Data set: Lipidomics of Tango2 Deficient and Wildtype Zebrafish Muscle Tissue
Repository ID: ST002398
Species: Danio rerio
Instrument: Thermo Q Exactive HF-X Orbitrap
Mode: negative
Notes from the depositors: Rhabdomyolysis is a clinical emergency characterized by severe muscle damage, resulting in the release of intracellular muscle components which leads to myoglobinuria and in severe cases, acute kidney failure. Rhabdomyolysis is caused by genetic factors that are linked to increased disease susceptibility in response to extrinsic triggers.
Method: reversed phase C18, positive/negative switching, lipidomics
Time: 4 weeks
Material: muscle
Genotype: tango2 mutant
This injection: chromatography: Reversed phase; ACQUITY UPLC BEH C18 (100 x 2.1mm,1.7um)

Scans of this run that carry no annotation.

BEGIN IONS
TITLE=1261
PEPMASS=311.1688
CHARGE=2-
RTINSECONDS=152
60.6372 2
85.6162 1
149.0964 1
179.1882 1
183.0112 8
198.0364 1
217.2204 2
217.2460 7
250.9950 2
290.9825 5
311.1694 100
END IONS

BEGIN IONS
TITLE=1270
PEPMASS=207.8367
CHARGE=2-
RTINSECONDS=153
118.9923 2
125.8725 54
127.8695 100
157.8626 14
159.8596 26
162.8386 40
163.8464 39
163.9860 3
207.8380 6
END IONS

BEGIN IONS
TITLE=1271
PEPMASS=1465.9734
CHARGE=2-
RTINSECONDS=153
220.4395 65
235.2138 67
250.9885 59
385.1360 69
502.8007 86
510.2159 69
702.1750 94
708.9221 86
709.1121 100
1192.9469 90
END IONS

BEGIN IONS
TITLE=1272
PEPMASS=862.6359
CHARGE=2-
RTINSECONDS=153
60.6589 37
98.6818 23
106.1503 17
210.7421 20
213.0132 33
216.8916 43
216.9167 100
245.4168 22
306.8970 19
END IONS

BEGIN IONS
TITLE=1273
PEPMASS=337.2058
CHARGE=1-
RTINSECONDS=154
79.9562 2
96.9591 30
132.0757 2
216.8820 5
216.9078 8
243.7583 2
268.9876 2
288.9926 2
296.9969 2
316.9883 6
317.9327 2
337.2068 100
END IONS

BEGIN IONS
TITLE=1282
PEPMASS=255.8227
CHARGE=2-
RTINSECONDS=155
219.8455 100
END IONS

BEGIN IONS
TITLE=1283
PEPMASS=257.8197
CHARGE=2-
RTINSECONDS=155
219.8455 46
221.8425 100
257.8197 3
END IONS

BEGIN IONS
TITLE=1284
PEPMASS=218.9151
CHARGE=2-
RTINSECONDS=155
60.9247 31
127.8693 38
128.8696 36
129.8662 87
160.8418 88
161.8556 18
170.9868 39
174.9895 94
175.0370 31
178.9924 37
184.8763 47
190.9920 25
198.9818 41
198.9998 33
201.8348 100
201.8795 44
202.8871 42
END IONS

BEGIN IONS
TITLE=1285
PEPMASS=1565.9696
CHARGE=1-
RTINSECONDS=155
111.5767 42
184.1299 39
236.7798 40
480.8329 45
710.6829 100
710.8201 85
END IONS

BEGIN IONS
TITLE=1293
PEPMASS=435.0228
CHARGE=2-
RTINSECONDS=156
60.7347 1
60.7378 1
66.1357 1
74.2406 1
109.7300 1
171.6407 1
215.9790 5
327.0073 2
347.0113 2
374.9891 1
395.0109 1
415.0150 2
435.0233 100
END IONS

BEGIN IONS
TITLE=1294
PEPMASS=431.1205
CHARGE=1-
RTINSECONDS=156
57.0083 6
83.8691 3
111.8865 3
115.0463 3
132.9002 4
143.0487 6
160.8414 6
162.8378 6
171.0560 6
173.0576 40
187.0970 4
199.0374 68
203.0652 4
214.0489 4
219.1033 14
231.0093 10
231.0754 100
370.9950 4
390.9942 10
411.0048 13
END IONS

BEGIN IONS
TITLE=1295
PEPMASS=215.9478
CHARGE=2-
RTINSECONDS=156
125.8725 100
126.8808 7
157.8626 27
170.8710 3
219.0985 2
END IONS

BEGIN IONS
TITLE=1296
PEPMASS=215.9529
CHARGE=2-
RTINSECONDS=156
125.8724 100
126.8805 9
157.8626 27
170.8706 4
219.0128 3
END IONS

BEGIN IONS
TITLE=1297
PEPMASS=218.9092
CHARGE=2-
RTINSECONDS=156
60.5672 21
61.9873 25
127.8693 36
128.8699 22
129.8667 51
132.9896 18
160.8422 76
170.9871 32
172.8818 18
174.9898 100
175.0369 36
178.9917 37
184.8766 25
190.9926 16
198.9815 40
198.9995 45
201.8350 72
201.8796 41
202.8868 34
END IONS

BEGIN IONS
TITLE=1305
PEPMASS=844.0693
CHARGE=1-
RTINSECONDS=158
215.7640 45
215.7907 100
413.8709 12
END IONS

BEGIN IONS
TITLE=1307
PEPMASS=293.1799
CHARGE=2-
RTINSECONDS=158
60.7729 2
92.9945 1
96.9591 50
215.6761 6
215.7029 5
233.0063 1
244.9838 1
252.9892 3
264.9893 1
272.9970 3
293.1797 100
END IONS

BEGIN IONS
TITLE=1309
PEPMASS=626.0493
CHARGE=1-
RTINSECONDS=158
55.9246 4
60.9197 11
60.9228 9
95.9518 5
160.8417 100
163.0757 6
215.0446 46
215.0712 26
236.0625 5
514.3958 5
522.3683 5
580.7221 5
END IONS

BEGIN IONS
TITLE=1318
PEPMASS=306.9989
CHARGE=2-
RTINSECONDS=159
58.1789 2
58.5139 2
96.9592 32
126.0211 3
219.1095 9
238.2348 3
244.8977 2
266.9889 7
278.9918 4
286.9918 23
295.3022 2
306.9999 100
END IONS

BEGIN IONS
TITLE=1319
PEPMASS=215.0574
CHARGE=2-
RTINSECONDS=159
122.8937 5
125.8724 100
126.8804 6
128.9950 2
157.8625 28
159.0424 2
166.9924 4
170.8707 3
182.8592 4
194.9878 8
195.0057 2
219.1206 5
END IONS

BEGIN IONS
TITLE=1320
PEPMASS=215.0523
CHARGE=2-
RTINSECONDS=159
122.8933 5
125.8724 100
126.8802 8
128.9947 2
153.1278 2
157.8625 30
159.0423 2
166.9918 6
170.8703 3
182.8593 4
186.8968 4
194.9871 9
195.0056 3
END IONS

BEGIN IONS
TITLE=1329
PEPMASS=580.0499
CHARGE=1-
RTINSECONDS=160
60.9182 1
60.9213 2
190.8835 1
367.0355 8
491.0457 1
559.0348 2
560.0438 1
580.0504 100
END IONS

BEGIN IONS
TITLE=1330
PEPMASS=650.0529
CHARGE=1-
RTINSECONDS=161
64.8955 3
106.8989 3
112.9061 3
213.0131 19
219.1049 11
219.1308 5
367.0242 6
435.0229 10
436.0269 8
600.0558 4
650.0507 100
END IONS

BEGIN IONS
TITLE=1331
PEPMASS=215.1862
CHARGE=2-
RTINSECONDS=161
60.9192 2
122.8932 4
125.8724 100
126.8801 8
157.8625 27
166.9918 4
170.8705 4
182.8596 2
186.8980 2
194.9872 5
END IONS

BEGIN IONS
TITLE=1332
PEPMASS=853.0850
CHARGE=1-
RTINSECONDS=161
81.0297 17
96.8727 14
171.9743 17
213.0154 22
219.1186 76
598.8691 16
853.0911 100
END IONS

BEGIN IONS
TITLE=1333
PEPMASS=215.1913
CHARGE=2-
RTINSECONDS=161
122.8932 5
125.8725 100
126.8803 7
157.8626 30
166.9919 4
170.8702 3
182.8602 3
186.8974 2
194.9871 6
219.1095 3
END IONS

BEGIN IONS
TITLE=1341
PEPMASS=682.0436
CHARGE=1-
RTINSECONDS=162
60.9179 3
60.9207 6
79.9271 3
86.9672 3
143.0104 14
213.0142 27
229.0092 6
234.7658 3
239.0124 4
423.8473 3
453.0336 100
553.7401 3
650.0546 12
682.0438 67
END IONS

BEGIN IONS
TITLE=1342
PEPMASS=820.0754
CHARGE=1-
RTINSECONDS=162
60.9181 24
60.9218 18
62.0552 13
178.0573 13
241.9156 14
301.7100 20
701.9527 24
820.0765 100
END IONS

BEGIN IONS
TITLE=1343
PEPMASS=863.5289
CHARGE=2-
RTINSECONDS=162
131.2767 24
207.5873 24
219.0202 100
246.5658 27
367.0179 35
435.0220 47
481.6592 25
650.0577 29
1141.3724 30
END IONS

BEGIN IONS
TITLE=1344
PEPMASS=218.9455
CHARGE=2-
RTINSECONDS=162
60.9195 25
127.8697 33
128.8697 35
129.8666 74
132.9898 20
160.8418 95
160.8564 17
161.8562 32
166.8659 20
170.9867 38
174.9896 100
175.0369 32
178.9922 51
184.8763 30
190.9904 19
198.9818 39
198.9995 45
201.8337 70
201.8794 33
202.8873 24
END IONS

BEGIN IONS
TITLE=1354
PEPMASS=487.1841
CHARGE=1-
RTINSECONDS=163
60.9191 11
60.9223 4
73.0397 73
85.0397 8
173.0584 8
259.1068 100
301.7053 14
349.7280 4
451.6848 4
466.9955 4
487.1841 60
END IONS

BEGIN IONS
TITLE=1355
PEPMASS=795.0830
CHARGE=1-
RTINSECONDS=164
218.0923 100
301.7052 25
343.0874 17
347.9445 18
490.7705 18
548.1544 19
746.3710 18
795.0775 58
END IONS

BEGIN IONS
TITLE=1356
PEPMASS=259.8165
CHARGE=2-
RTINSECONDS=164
218.9997 3
221.8425 100
223.8395 62
259.8162 3
END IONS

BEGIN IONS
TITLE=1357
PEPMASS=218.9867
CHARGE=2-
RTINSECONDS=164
61.9873 11
128.8695 12
129.8664 53
160.8417 46
161.8566 12
170.9872 18
174.9895 52
175.0373 14
178.9918 15
181.8975 10
184.8764 21
190.9924 10
198.9821 20
198.9997 22
201.8348 58
201.8793 14
202.8870 24
218.9839 100
END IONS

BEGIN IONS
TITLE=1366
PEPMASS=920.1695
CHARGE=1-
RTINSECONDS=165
75.8869 21
120.8785 20
170.8453 22
219.1227 100
236.9771 24
END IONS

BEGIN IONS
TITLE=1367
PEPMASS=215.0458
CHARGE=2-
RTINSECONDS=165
60.5657 2
116.9949 2
122.8933 6
125.8725 100
126.8800 8
157.8626 30
159.0421 2
166.9924 4
170.8708 5
182.8595 4
186.8978 2
194.9881 10
195.0067 3
197.1185 3
219.1205 6
END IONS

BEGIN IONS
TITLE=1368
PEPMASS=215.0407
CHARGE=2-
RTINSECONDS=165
60.9221 3
122.8932 5
125.8725 100
126.8802 6
128.9952 3
157.8624 28
166.9922 3
170.8704 4
182.8585 4
186.8975 4
194.9878 10
195.0062 2
197.1178 3
215.0430 17
END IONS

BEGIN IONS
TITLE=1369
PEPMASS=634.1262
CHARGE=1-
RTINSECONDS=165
56.0863 6
57.0232 5
60.9218 13
160.8414 70
177.8109 7
215.0381 100
275.3066 7
446.9265 7
473.2839 28
599.1559 9
613.4844 6
634.1241 82
END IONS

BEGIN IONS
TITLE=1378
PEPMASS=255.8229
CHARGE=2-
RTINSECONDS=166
219.8455 100
END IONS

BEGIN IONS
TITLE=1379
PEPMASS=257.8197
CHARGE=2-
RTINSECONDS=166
216.9051 3
219.8455 48
221.8425 100
257.8201 2
END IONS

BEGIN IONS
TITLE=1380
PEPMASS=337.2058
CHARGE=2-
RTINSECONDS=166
60.6492 2
60.6522 2
62.3212 1
78.9181 1
96.9592 29
166.3485 1
217.0217 8
217.0468 2
266.9877 2
288.9927 2
296.9975 3
301.6626 2
315.1288 1
316.9823 3
337.2063 100
354.4551 2
END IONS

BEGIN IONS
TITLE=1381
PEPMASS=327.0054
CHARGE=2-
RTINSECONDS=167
52.1376 2
56.1763 2
60.6482 2
60.6510 3
73.5274 2
79.0219 2
138.1863 2
217.0224 16
230.5698 2
240.9894 2
266.9855 3
286.9923 10
307.0005 24
309.2477 4
327.0056 100
END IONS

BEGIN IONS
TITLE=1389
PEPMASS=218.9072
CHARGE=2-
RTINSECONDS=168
60.7369 16
61.9872 17
127.8700 32
128.8698 27
129.8670 64
142.9930 14
160.8422 61
161.8562 18
170.9867 28
174.9893 100
175.0370 27
178.9925 35
184.8761 23
190.9921 21
198.9821 48
198.9998 45
201.8344 32
201.8797 24
202.8874 19
215.9709 72
215.9973 46
END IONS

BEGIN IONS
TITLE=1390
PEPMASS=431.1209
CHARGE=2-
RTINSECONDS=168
57.0084 4
60.7380 7
60.7410 4
63.9883 4
125.4856 4
131.2942 5
160.8413 7
161.6693 4
162.8386 6
173.0579 52
187.0980 7
193.0075 4
199.0374 72
215.9453 35
231.0106 6
231.0754 100
241.6483 5
291.2897 4
350.9920 4
390.9980 10
411.0063 14
431.1159 19
END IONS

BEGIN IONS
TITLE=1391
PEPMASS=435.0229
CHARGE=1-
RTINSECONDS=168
227.1665 1
327.0056 2
347.0136 3
367.0181 1
395.0115 1
415.0145 2
435.0233 100
END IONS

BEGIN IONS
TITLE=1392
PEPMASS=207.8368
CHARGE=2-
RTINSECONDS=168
125.8725 54
127.8695 100
157.8625 13
159.8596 25
162.8386 43
163.8465 41
163.9858 3
207.8379 5
219.0029 2
END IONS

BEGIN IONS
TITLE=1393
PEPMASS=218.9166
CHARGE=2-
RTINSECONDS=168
60.5677 19
61.9873 21
127.8692 47
128.8702 26
129.8669 60
132.9902 21
154.9919 25
159.8589 22
160.8419 90
161.8564 19
170.9873 30
174.9894 100
175.0373 27
178.9916 34
184.8765 33
198.9815 43
198.9994 38
201.8343 82
201.8789 30
202.8866 39
END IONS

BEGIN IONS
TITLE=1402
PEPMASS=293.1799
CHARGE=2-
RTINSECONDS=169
60.9187 2
60.9216 2
96.9592 55
103.9193 1
164.8357 2
252.9890 3
271.7144 1
272.9970 3
293.1798 100
END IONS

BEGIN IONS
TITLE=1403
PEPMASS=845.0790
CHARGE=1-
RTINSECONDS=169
215.7821 100
266.1658 8
403.3790 9
440.4351 10
845.0710 27
END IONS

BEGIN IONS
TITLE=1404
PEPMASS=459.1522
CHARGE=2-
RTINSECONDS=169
60.9267 5
87.2965 2
94.5184 2
160.8418 5
162.8382 4
164.3566 2
187.4795 2
236.2988 2
245.0910 100
301.6498 4
339.2003 3
440.1351 2
459.1538 24
END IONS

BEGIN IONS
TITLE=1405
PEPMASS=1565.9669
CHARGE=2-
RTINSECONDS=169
116.8997 43
117.1682 44
250.1197 44
515.3680 45
589.2952 41
710.7362 100
710.8561 53
END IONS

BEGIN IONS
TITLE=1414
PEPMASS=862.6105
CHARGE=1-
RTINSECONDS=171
60.9231 18
77.8960 7
213.0142 14
215.0616 100
260.0288 6
301.7047 11
705.6194 7
END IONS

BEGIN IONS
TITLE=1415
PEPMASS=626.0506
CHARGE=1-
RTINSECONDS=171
80.0907 4
160.8416 100
163.0757 7
219.1256 16
344.2428 4
553.1369 4
END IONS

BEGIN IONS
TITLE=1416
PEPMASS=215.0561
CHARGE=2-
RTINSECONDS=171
122.8938 4
125.8725 100
126.8803 7
128.9952 2
153.1281 2
157.8626 30
159.0419 2
166.9927 5
170.8709 4
182.8601 5
186.8983 2
194.9876 8
197.1183 3
219.1304 3
END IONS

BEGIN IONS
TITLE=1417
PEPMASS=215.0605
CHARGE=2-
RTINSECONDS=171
122.8933 6
125.8725 100
126.8802 8
128.9954 3
157.8624 26
159.0423 3
166.9920 4
170.8706 4
182.8584 4
186.8972 3
194.9874 10
195.0063 2
219.1109 6
END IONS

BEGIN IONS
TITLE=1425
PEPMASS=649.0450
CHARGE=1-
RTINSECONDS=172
126.1706 1
212.1829 2
213.0150 3
215.1830 14
215.2093 5
216.8233 1
387.0248 3
434.0265 1
435.0237 23
563.1607 1
580.0437 2
629.0394 2
649.0461 100
END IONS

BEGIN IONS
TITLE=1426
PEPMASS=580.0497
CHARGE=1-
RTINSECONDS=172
60.9194 1
60.9223 1
114.0849 1
118.0538 1
165.1340 1
199.8345 1
225.9716 1
230.2697 1
276.1095 1
347.0259 1
367.0363 8
491.0493 1
559.0384 1
560.0452 2
580.0502 100
END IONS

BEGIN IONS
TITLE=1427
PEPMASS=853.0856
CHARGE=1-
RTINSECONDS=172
60.0804 7
60.9035 21
60.9067 8
145.1541 7
213.0140 8
215.1069 100
215.1319 9
371.0315 7
566.4460 6
662.6725 8
853.0809 35
END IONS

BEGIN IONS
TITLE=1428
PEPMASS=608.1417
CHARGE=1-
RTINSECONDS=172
60.9216 7
71.0126 4
125.8724 100
126.8804 6
155.8830 7
157.8625 24
196.8870 17
209.8934 15
210.9391 21
387.4752 3
430.0423 4
523.9205 3
END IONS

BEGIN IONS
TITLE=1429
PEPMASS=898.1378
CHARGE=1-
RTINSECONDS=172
135.1665 7
160.8420 9
162.0161 7
162.8387 100
335.9664 7
500.2314 7
702.9786 13
END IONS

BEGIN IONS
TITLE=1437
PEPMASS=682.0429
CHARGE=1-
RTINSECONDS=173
53.9120 3
60.9177 4
80.1026 3
88.9384 3
91.9067 4
143.0108 16
168.9216 3
172.8738 3
183.0563 3
213.0146 36
229.0102 4
239.0109 6
371.1147 5
453.0338 100
650.0526 8
682.0441 53
END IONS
